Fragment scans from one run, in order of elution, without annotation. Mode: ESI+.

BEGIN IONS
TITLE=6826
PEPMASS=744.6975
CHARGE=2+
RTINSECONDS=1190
59.061 10
60.081 14
105.070 53
117.070 9
122.096 6
131.085 15
145.101 7
355.300 10
367.298 5
382.311 8
384.326 78
386.341 100
399.338 5
400.359 6
401.352 42
403.367 19
417.346 5
667.607 11
END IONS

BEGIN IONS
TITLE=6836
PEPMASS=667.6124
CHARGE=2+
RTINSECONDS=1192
100.112 71
101.115 18
105.070 93
117.070 14
117.139 14
131.086 15
355.299 11
365.362 10
366.368 12
367.374 10
381.386 21
382.386 37
383.394 48
384.327 52
384.401 47
385.405 30
386.341 100
649.651 64
END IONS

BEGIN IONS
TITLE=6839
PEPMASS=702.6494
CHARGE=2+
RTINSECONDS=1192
105.070 40
106.073 6
117.070 21
122.096 7
131.085 25
132.089 5
145.101 9
173.132 4
355.300 12
356.302 14
358.310 23
368.303 5
375.337 6
384.326 84
385.329 100
401.352 38
402.355 45
666.600 14
END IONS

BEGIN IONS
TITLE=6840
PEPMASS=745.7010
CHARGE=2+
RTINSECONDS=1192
60.081 16
105.070 48
106.073 12
117.070 13
122.097 13
131.085 19
355.299 16
384.326 100
385.330 44
386.341 61
387.343 53
401.353 52
402.353 20
403.365 8
404.370 10
664.585 8
665.595 14
668.611 8
END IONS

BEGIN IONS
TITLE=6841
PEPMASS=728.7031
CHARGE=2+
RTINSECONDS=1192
58.065 3
59.060 2
60.081 15
81.070 2
91.998 3
105.070 48
117.070 5
122.096 5
131.085 8
145.101 3
355.299 8
382.385 3
384.325 52
386.341 100
401.351 26
403.369 14
647.631 4
665.597 3
END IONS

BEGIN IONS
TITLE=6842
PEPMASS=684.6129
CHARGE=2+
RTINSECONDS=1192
100.112 37
101.115 19
105.070 77
117.070 30
131.086 26
145.101 13
355.297 13
356.302 20
381.381 12
382.386 40
383.389 50
384.326 94
384.392 22
385.329 100
386.342 31
401.351 22
402.356 31
648.636 65
END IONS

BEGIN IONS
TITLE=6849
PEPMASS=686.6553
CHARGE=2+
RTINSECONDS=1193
105.070 61
106.073 5
117.070 5
122.096 7
131.085 5
145.101 2
358.311 4
384.326 11
385.329 17
386.341 100
387.344 32
401.352 3
402.355 6
403.368 11
404.370 4
END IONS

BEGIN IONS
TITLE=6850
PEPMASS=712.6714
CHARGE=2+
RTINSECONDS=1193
77.609 2
89.956 3
100.112 4
101.907 2
105.070 42
122.097 5
132.117 2
272.029 3
384.327 11
386.291 5
386.341 100
403.367 16
697.651 3
733.927 3
END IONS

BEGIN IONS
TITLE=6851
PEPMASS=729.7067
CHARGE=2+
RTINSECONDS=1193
60.081 10
105.070 61
106.073 5
117.070 7
122.096 8
131.085 11
145.101 4
355.298 4
384.326 29
385.329 12
386.341 100
387.344 40
401.353 14
402.355 3
403.368 15
404.371 6
412.356 17
429.384 8
END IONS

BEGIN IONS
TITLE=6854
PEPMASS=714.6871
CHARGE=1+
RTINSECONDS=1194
105.070 35
122.096 5
386.341 100
403.368 17
END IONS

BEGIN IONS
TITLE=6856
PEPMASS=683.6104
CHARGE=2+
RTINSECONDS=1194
100.112 69
101.115 21
105.070 29
117.070 16
117.139 11
131.085 20
145.101 6
355.300 16
364.356 14
365.361 20
366.363 11
381.383 46
382.386 91
383.390 63
384.325 100
386.340 6
401.351 32
647.635 99
END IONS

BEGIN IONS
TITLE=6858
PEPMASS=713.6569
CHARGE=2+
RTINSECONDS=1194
105.070 100
117.070 9
122.096 13
131.085 14
145.101 5
316.264 4
355.299 6
384.325 53
385.328 5
386.341 72
387.345 55
401.351 14
403.367 10
404.370 6
412.354 5
414.372 89
431.400 13
728.572 4
END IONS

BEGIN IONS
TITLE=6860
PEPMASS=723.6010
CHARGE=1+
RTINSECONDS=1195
59.049 1
59.061 1
63.072 1
74.096 3
100.112 2
384.404 1
411.036 1
484.354 1
484.425 1
692.277 1
723.599 100
END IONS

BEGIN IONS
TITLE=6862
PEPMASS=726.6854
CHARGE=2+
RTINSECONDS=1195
58.065 100
68.204 2
100.112 22
105.070 20
143.958 2
243.042 2
271.622 3
358.533 2
364.357 9
381.383 51
382.387 6
386.341 59
388.765 2
403.367 10
534.513 2
645.536 4
645.629 30
646.629 4
END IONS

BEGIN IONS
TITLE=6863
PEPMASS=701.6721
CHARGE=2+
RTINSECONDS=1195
81.070 2
105.070 23
117.070 14
122.096 4
131.085 16
143.085 3
145.101 6
159.117 3
173.133 3
187.148 3
201.164 4
355.300 14
367.300 5
384.326 100
386.338 3
387.345 4
401.352 46
665.597 8
END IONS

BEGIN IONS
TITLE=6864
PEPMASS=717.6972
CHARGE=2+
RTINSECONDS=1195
105.070 100
106.073 32
117.070 12
122.096 14
131.086 18
372.326 18
384.326 61
385.331 22
386.340 50
387.345 98
388.348 92
389.351 34
400.320 10
401.352 20
402.355 13
404.371 18
405.373 12
417.346 15
END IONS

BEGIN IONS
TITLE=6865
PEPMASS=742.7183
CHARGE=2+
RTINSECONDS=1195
58.065 6
74.096 100
105.070 9
384.327 8
386.342 20
401.352 4
403.369 4
414.373 2
END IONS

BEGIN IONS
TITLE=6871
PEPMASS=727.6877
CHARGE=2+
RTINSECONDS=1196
58.065 100
59.060 59
59.069 8
81.848 4
100.112 15
105.070 26
218.052 4
305.588 5
364.356 6
381.384 22
382.387 21
384.325 7
386.342 31
387.344 31
404.370 6
483.740 5
484.417 6
646.633 29
END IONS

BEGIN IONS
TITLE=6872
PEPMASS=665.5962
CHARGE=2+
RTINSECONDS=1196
55.054 3
83.085 4
100.112 96
117.138 22
355.300 2
364.357 23
366.372 24
381.383 97
383.399 100
384.326 3
647.644 59
END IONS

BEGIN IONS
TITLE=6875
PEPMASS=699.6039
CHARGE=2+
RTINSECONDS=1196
105.070 84
117.070 22
122.097 10
131.086 26
145.101 12
159.117 9
187.150 10
353.283 8
355.076 9
355.299 17
382.309 32
384.326 100
399.335 26
400.358 29
401.354 39
417.343 15
663.587 12
691.355 9
END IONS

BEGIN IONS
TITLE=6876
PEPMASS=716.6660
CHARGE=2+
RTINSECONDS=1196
105.070 61
106.073 22
122.096 8
123.100 3
358.310 2
384.325 10
386.341 59
387.344 100
388.348 68
401.352 7
403.367 11
404.371 15
405.374 12
671.633 3
END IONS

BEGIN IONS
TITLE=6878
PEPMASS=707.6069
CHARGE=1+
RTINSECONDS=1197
59.061 6
66.907 3
72.025 3
91.992 7
103.107 4
168.081 4
289.151 3
305.088 4
360.687 4
414.767 4
707.604 100
END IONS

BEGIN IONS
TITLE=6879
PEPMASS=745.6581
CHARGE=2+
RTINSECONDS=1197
60.081 20
74.096 9
97.076 10
105.070 61
106.073 10
117.070 10
122.096 10
131.086 15
355.300 12
384.326 100
385.328 50
386.341 44
387.344 57
401.354 64
402.354 26
403.369 10
404.371 10
665.591 13
END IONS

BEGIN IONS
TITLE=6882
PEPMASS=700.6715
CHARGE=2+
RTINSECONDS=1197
105.070 44
122.096 6
384.325 3
386.341 100
403.367 16
END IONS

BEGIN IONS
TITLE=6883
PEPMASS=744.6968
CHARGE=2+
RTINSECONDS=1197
59.060 7
60.081 15
74.096 26
105.070 50
117.070 11
122.096 11
131.086 15
145.101 5
355.298 8
382.309 9
384.325 81
386.341 100
399.336 5
400.359 7
401.352 32
403.367 23
414.371 6
667.612 8
END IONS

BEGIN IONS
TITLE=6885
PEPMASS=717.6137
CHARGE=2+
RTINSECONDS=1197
105.070 100
106.073 31
122.096 15
131.086 15
355.298 11
382.308 10
384.326 44
385.329 23
386.341 43
387.344 99
388.348 85
389.350 33
399.336 9
401.351 18
402.355 9
404.369 16
405.373 15
417.348 11
END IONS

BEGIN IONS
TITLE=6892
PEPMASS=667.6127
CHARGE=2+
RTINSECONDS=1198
83.085 11
100.112 65
101.115 20
105.070 99
117.070 16
117.139 15
131.086 20
145.101 9
365.360 9
367.376 12
381.383 15
382.387 43
383.394 43
384.326 65
384.402 41
385.406 28
386.341 100
649.652 69
END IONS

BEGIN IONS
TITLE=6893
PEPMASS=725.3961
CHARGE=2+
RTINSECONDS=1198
65.402 9
67.969 7
69.577 7
74.317 8
83.085 9
88.050 8
95.085 9
100.112 32
110.634 9
117.139 7
120.517 8
131.666 8
235.931 8
288.470 9
364.356 17
381.382 100
615.949 10
645.628 64
END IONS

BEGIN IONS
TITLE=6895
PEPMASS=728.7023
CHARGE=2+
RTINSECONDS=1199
58.065 3
59.060 5
60.081 13
105.070 38
117.070 3
122.096 6
131.086 3
355.299 2
384.326 19
386.341 100
401.352 8
403.368 16
END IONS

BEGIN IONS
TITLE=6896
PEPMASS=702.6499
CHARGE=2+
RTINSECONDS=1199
105.070 43
106.073 8
117.070 20
122.096 6
131.085 23
132.089 8
145.101 8
355.299 13
356.302 13
358.310 25
367.299 5
368.303 6
375.334 6
384.326 84
385.329 100
401.353 37
402.356 44
666.601 12
END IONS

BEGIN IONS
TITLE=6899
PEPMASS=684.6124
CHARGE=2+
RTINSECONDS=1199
100.112 22
101.116 11
105.070 61
117.070 22
118.050 11
131.086 35
145.101 18
356.302 15
381.383 13
382.386 35
383.390 41
384.326 78
384.393 13
385.329 100
386.343 34
401.350 15
402.356 25
648.639 49
END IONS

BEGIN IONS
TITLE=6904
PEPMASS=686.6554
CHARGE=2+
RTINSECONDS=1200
105.070 59
106.073 4
117.070 3
122.096 6
131.085 4
358.311 3
384.326 10
385.329 15
386.341 100
387.345 27
401.353 3
402.354 4
403.368 13
404.370 3
END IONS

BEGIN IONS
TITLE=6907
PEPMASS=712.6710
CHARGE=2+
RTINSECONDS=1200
105.070 47
122.096 6
246.418 2
294.280 3
384.326 8
386.341 100
401.352 3
403.368 14
END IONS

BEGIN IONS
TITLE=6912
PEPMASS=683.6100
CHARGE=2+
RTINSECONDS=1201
100.112 66
101.115 16
105.070 35
117.070 17
117.138 12
131.085 17
145.101 9
355.299 13
364.359 9
365.360 19
366.364 15
381.383 43
382.386 100
383.390 62
384.325 100
386.340 7
401.353 29
647.635 93
END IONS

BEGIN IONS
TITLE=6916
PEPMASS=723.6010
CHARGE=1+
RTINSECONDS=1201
59.061 2
74.096 3
144.155 1
156.971 1
284.297 1
461.052 2
723.601 100
END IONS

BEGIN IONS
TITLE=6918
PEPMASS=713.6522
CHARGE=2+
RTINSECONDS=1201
105.070 92
106.073 5
117.070 10
122.096 13
131.086 13
145.101 9
174.360 5
355.299 8
384.326 65
386.341 56
387.345 45
401.354 19
403.368 7
404.371 8
412.358 12
414.373 100
431.400 17
695.653 5
END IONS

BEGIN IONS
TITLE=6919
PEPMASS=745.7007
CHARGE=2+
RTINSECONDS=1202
59.060 7
60.081 13
81.070 8
105.070 51
106.073 9
117.070 17
131.086 18
145.101 8
355.300 8
384.326 100
385.329 41
386.341 41
387.345 43
401.353 61
402.358 20
403.364 8
404.370 10
665.595 13
END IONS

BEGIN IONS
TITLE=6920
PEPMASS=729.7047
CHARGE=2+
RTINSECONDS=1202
60.081 8
105.070 67
106.073 4
117.070 11
122.096 9
131.086 12
145.101 4
355.299 5
384.326 36
385.329 15
386.341 100
387.345 39
401.353 15
402.355 5
403.367 16
404.372 6
412.357 20
429.383 9
END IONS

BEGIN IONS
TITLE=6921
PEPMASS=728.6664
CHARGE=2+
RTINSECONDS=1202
59.060 4
60.081 13
81.069 2
95.085 2
105.070 50
117.070 4
122.096 6
131.085 6
145.101 4
355.300 6
382.387 2
384.325 39
386.341 100
401.353 13
403.368 19
665.594 4
END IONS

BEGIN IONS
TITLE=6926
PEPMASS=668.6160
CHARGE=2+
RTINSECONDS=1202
91.999 10
100.112 23
105.070 100
106.073 24
117.070 15
122.096 15
131.085 16
355.299 14
383.391 19
384.326 23
384.397 17
385.329 37
385.405 11
386.340 49
386.411 10
387.345 77
632.608 10
650.651 29
END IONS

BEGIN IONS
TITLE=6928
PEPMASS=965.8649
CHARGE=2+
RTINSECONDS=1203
100.112 17
101.115 6
105.070 28
117.070 11
131.085 8
201.164 8
355.300 16
365.360 9
381.381 33
382.387 31
383.387 7
384.325 100
386.341 15
399.336 7
401.352 49
646.629 31
647.630 22
665.593 14
END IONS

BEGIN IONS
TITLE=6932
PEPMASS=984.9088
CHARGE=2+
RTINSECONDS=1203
105.070 21
117.070 14
122.096 4
131.085 19
143.086 3
145.101 8
173.133 4
187.148 3
201.163 3
355.299 15
356.304 4
367.299 4
384.326 100
385.329 29
401.352 46
402.355 16
665.597 13
666.599 9
END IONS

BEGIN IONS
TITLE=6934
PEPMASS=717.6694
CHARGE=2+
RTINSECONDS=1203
105.070 100
106.073 17
122.096 18
131.085 18
372.327 19
382.312 18
384.325 72
385.328 30
386.342 42
387.345 77
388.347 33
389.350 16
399.336 12
400.319 13
401.352 32
402.356 14
404.371 16
417.347 20
END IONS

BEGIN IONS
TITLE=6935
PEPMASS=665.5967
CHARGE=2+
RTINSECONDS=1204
55.054 2
83.086 5
100.112 93
117.138 22
364.357 25
366.372 22
381.383 96
383.399 100
384.325 3
647.644 66
END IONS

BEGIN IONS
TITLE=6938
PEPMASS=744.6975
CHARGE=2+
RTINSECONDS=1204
59.061 7
60.081 15
74.096 5
105.070 48
117.070 9
122.096 7
131.085 11
145.101 4
355.301 10
382.309 4
384.325 71
386.341 100
399.336 5
400.357 7
401.352 33
403.368 21
663.580 6
667.609 8
END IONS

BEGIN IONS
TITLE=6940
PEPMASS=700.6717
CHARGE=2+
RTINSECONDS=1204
95.086 2
105.070 46
122.097 6
131.085 3
358.313 3
372.325 2
384.326 7
385.329 7
386.342 100
402.357 2
403.368 17
414.376 2
END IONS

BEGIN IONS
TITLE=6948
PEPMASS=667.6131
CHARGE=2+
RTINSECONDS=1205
100.112 46
101.115 19
105.070 75
117.070 12
117.139 13
122.096 9
131.086 13
365.358 10
366.366 10
367.376 10
381.382 16
382.386 31
383.393 29
384.326 40
384.402 36
385.405 26
386.341 100
649.652 50
END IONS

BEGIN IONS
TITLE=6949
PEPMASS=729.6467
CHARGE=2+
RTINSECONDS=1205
60.081 9
105.070 73
117.070 21
122.096 9
131.085 17
145.101 6
355.298 8
384.326 70
385.329 22
386.341 100
387.344 49
401.353 27
402.355 8
403.368 17
404.369 8
412.355 38
429.384 16
666.598 6
END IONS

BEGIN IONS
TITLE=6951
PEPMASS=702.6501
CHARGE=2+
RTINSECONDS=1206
105.070 50
106.073 6
117.070 21
118.073 5
122.096 7
131.085 26
132.089 7
143.085 6
145.101 10
355.299 14
356.303 12
358.310 29
368.303 6
384.326 89
385.329 100
401.352 40
402.355 42
666.597 13
END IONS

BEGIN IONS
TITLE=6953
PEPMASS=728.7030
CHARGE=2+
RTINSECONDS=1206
60.081 14
105.070 47
117.070 9
122.096 6
131.086 12
143.086 2
145.101 6
159.117 3
355.300 6
367.301 4
382.384 3
384.326 63
386.341 100
401.352 28
403.368 18
597.779 2
647.634 4
665.595 6
END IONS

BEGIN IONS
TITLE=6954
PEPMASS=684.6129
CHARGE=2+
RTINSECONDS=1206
100.112 32
101.115 13
105.070 71
106.073 12
117.070 17
131.086 29
355.298 14
356.303 16
381.383 15
382.387 47
383.388 53
384.326 94
384.394 23
385.329 100
386.341 26
401.354 28
402.357 34
648.641 60
END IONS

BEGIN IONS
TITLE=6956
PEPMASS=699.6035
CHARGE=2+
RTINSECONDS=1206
67.986 10
100.112 10
105.070 91
117.070 26
122.097 20
131.085 24
143.086 13
155.086 11
174.342 11
272.207 11
382.310 36
384.326 100
399.338 40
400.358 16
401.352 49
417.347 24
486.402 10
543.872 11
END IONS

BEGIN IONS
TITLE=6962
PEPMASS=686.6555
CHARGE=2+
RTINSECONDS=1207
105.070 60
106.073 8
117.070 6
122.096 8
131.085 7
132.089 2
145.101 3
355.298 4
356.301 3
358.311 7
384.325 21
385.329 33
386.341 100
387.345 56
401.352 7
402.355 10
403.367 15
404.371 9
END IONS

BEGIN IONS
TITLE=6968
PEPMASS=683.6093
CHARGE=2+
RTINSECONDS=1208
100.112 69
101.115 19
105.070 33
117.070 16
117.139 14
131.085 25
145.101 9
355.297 15
364.357 13
365.361 25
366.364 16
381.383 39
382.387 95
383.390 74
384.326 99
386.340 8
401.352 31
647.635 100
END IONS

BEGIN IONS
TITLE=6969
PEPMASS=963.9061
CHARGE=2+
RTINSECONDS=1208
83.086 2
100.112 34
117.138 6
143.740 2
361.040 3
364.356 25
381.383 99
644.973 3
645.628 100
918.271 2
END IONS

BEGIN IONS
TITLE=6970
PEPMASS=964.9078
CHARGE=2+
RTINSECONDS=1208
83.086 4
83.134 4
100.112 48
117.138 9
173.700 4
205.677 5
272.302 5
356.891 5
359.335 4
364.356 19
365.359 20
378.690 5
381.383 100
382.386 64
645.542 5
645.630 57
646.632 88
959.391 5
END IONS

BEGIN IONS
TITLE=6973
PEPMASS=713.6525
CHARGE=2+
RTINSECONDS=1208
105.070 85
117.070 17
122.096 13
131.086 19
355.300 9
367.299 5
384.326 66
385.328 5
386.340 39
387.346 21
401.353 21
403.367 6
412.355 9
414.373 100
431.400 13
658.566 5
699.689 5
709.243 5
END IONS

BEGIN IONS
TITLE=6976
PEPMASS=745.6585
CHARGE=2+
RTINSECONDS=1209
60.081 13
105.070 63
117.070 11
122.096 9
131.086 12
145.102 10
355.298 12
382.307 10
384.326 100
385.328 55
386.340 38
387.346 59
401.354 63
402.357 27
403.365 15
404.370 11
665.593 16
668.613 9
END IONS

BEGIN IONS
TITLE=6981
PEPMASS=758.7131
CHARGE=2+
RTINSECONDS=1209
58.065 5
74.096 69
105.070 51
111.808 4
117.070 13
122.096 8
131.086 15
174.432 5
351.485 5
355.297 8
384.326 73
386.340 15
392.665 5
401.352 38
414.373 100
431.397 26
695.635 11
END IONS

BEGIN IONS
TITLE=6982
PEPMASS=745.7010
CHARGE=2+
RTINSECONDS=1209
60.081 11
91.998 7
105.070 44
106.073 7
117.070 11
122.096 6
131.086 15
355.299 15
384.326 100
385.329 38
386.342 32
387.345 45
401.353 51
402.354 19
403.368 10
404.371 12
665.595 15
668.616 7
END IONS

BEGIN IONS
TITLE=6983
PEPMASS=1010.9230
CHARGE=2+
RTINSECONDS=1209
77.405 3
79.653 3
95.086 3
97.382 3
105.070 17
117.070 12
131.085 11
145.101 5
197.291 3
355.298 11
367.303 5
384.326 100
401.352 60
461.790 3
665.598 28
689.562 4
1035.988 4
1046.797 4
END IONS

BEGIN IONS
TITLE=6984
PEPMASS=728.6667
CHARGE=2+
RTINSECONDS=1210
60.081 15
105.070 67
117.070 7
122.097 8
131.085 13
143.085 5
145.101 7
262.186 4
355.299 11
367.298 6
382.388 8
384.326 100
386.341 99
400.358 5
401.352 47
403.368 19
468.269 4
665.596 7
END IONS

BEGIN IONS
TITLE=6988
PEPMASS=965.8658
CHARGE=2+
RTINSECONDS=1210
91.999 5
100.112 11
105.070 23
117.070 12
122.096 5
131.086 16
145.101 6
159.116 5
355.298 12
365.362 6
381.384 13
382.387 13
383.385 5
384.326 100
401.352 45
646.633 13
647.634 12
665.598 11
END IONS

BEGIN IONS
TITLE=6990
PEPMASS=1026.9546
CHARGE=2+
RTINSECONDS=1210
105.070 30
117.070 7
122.096 4
131.085 8
145.101 4
193.982 3
344.999 4
351.268 4
355.299 10
367.297 5
384.326 63
386.341 100
400.249 3
400.515 3
401.352 40
403.367 33
591.223 4
667.614 20
END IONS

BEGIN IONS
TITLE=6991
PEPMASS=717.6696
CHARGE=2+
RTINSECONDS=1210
105.070 100
106.073 13
117.070 14
122.096 25
131.086 22
355.300 13
372.324 16
382.309 22
384.326 90
385.330 35
386.342 39
387.345 62
388.347 14
399.335 23
401.351 38
402.357 17
404.372 10
417.346 27
END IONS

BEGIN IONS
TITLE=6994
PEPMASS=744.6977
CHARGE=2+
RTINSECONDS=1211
59.060 9
60.081 15
105.070 50
117.070 9
122.096 9
131.085 15
253.272 6
264.267 12
266.275 42
284.285 7
355.299 13
382.309 12
384.326 85
386.341 100
399.336 10
401.352 39
403.367 27
667.610 9
END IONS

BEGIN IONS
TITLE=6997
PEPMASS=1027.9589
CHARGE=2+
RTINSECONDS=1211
105.070 29
122.097 6
131.086 9
272.610 5
277.958 6
332.101 6
356.878 6
364.644 5
384.325 67
385.329 33
386.341 100
387.344 63
401.353 35
402.355 19
403.367 34
404.371 22
667.611 9
668.616 27
END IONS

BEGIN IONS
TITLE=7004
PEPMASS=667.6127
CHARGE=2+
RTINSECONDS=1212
100.112 57
101.115 18
105.070 88
117.070 11
117.139 12
122.096 9
131.085 14
145.100 8
365.360 11
367.374 12
381.383 16
382.387 36
383.393 33
384.326 51
384.401 35
385.405 23
386.341 100
649.650 44
END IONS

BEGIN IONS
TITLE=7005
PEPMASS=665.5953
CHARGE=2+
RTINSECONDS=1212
55.054 3
83.085 7
100.112 95
117.139 24
364.357 23
366.372 23
381.383 100
383.399 95
384.325 3
647.644 62
END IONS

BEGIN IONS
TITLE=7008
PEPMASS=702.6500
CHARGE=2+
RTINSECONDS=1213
105.070 38
106.073 6
117.070 20
122.096 6
131.085 22
132.088 6
145.101 10
187.148 4
355.299 14
356.302 11
358.310 24
368.303 5
375.337 6
384.326 84
385.329 100
401.352 36
402.355 46
666.600 13
END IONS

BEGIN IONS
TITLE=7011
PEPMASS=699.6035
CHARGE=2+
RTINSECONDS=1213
105.070 81
117.070 19
122.096 23
131.086 25
143.086 12
145.101 12
178.811 10
365.283 12
382.311 23
384.325 100
398.690 8
399.336 21
400.316 15
400.363 16
401.352 32
415.822 9
417.346 21
614.634 9
END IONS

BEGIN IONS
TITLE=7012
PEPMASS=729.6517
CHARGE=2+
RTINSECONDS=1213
95.085 9
105.070 88
117.070 26
122.096 10
131.085 29
145.101 16
355.299 19
383.329 10
384.326 100
385.329 36
386.341 92
387.343 36
401.353 53
402.354 15
403.368 18
412.356 62
429.383 24
666.590 7
END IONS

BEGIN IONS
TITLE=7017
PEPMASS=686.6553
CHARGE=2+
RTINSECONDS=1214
105.070 54
106.073 11
117.070 8
122.096 7
131.086 8
145.101 3
355.300 3
356.303 7
358.307 6
384.326 27
385.329 36
386.341 100
387.345 73
401.352 9
402.355 12
403.368 17
404.371 13
668.611 3
END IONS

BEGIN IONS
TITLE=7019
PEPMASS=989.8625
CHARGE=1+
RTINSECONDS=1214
226.779 4
352.152 5
452.364 4
689.489 6
689.595 88
705.580 7
750.576 5
907.359 5
989.863 100
END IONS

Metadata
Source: Homo sapiens
Mass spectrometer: Thermo Q Exactive Orbitrap
Preparation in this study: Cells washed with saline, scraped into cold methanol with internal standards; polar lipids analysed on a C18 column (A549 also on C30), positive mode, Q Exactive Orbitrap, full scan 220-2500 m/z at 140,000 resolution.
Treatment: 13C3 serine tracer
Genotype: wild type
Time: 24 hours
Material: lung cancer cells
Method: reversed phase C30, positive mode
Strain: A549
Title: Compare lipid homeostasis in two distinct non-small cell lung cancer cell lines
